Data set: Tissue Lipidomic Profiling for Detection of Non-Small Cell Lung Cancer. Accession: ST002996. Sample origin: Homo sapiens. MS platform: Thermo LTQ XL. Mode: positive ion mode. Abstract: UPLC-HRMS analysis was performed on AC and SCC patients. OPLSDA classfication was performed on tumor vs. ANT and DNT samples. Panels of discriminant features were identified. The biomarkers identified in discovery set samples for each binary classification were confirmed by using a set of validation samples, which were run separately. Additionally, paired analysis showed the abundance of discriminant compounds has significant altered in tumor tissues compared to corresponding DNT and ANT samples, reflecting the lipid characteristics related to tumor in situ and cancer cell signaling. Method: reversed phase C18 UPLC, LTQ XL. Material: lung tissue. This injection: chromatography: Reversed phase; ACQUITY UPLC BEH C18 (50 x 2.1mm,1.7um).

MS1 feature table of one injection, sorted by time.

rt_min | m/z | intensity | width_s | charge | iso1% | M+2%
3.33 | 256.177 | 2.7e3 | 59 | - | - | -
3.33 | 193.975 | 2.7e3 | 21 | - | - | -
3.33 | 246.171 | 2.3e3 | 14 | - | - | -
3.33 | 333.150 | 2.1e3 | 76 | - | - | -
3.33 | 408.769 | 2.0e3 | 17 | - | - | -
3.33 | 196.125 | 2.0e3 | 31 | - | - | -
3.33 | 142.947 | 1.7e3 | 19 | - | - | -
3.33 | 155.117 | 1.4e3 | 21 | - | - | -
3.37 | 488.391 | 5.3e4 | 10 | 1 | 12 | -
3.37 | 88.075 | 4.1e4 | 38 | - | - | -
3.37 | 493.345 | 8.9e3 | 10 | - | - | -
3.37 | 429.401 | 4.5e3 | 21 | - | - | -
3.37 | 494.354 | 3.1e3 | 10 | - | - | -
3.37 | 473.317 | 2.9e3 | 33 | - | - | -
3.37 | 318.302 | 2.5e3 | 29 | - | - | -
3.37 | 516.422 | 2.4e3 | 14 | - | - | -
3.37 | 128.142 | 1.7e3 | 26 | - | - | -
3.37 | 189.097 | 1.3e3 | 17 | - | - | -
3.37 | 430.365 | 1.2e3 | 21 | - | - | -
3.37 | 227.126 | 1.1e3 | 21 | - | - | -
3.41 | 103.130 | 4.9e4 | 76 | - | - | -
3.41 | 116.142 | 2.4e4 | 12 | - | - | -
3.41 | 90.090 | 1.5e4 | 59 | - | - | -
3.41 | 428.381 | 5.5e3 | 43 | - | - | -
3.41 | 187.125 | 4.5e3 | 48 | - | - | -
3.41 | 324.215 | 3.3e3 | 48 | - | - | -
3.41 | 174.112 | 2.5e3 | 59 | - | - | -
3.41 | 618.918 | 2.4e3 | 12 | - | - | -
3.41 | 337.103 | 2.3e3 | 14 | - | - | -
3.41 | 561.369 | 2.2e3 | 31 | - | - | -
3.41 | 206.088 | 1.6e3 | 21 | - | - | -
3.41 | 156.076 | 1.5e3 | 19 | - | - | -
3.45 | 422.284 | 2.4e3 | 21 | - | - | -
3.45 | 169.125 | 1.6e3 | 21 | - | - | -
3.49 | 214.091 | 3.6e3 | 19 | - | - | -
3.49 | 102.132 | 3.0e3 | 12 | - | - | -
3.49 | 458.313 | 2.9e3 | 45 | - | - | -
3.49 | 116.106 | 2.8e3 | 76 | - | - | -
3.49 | 451.303 | 2.3e3 | 45 | - | - | -
3.49 | 370.292 | 1.7e3 | 12 | - | - | -
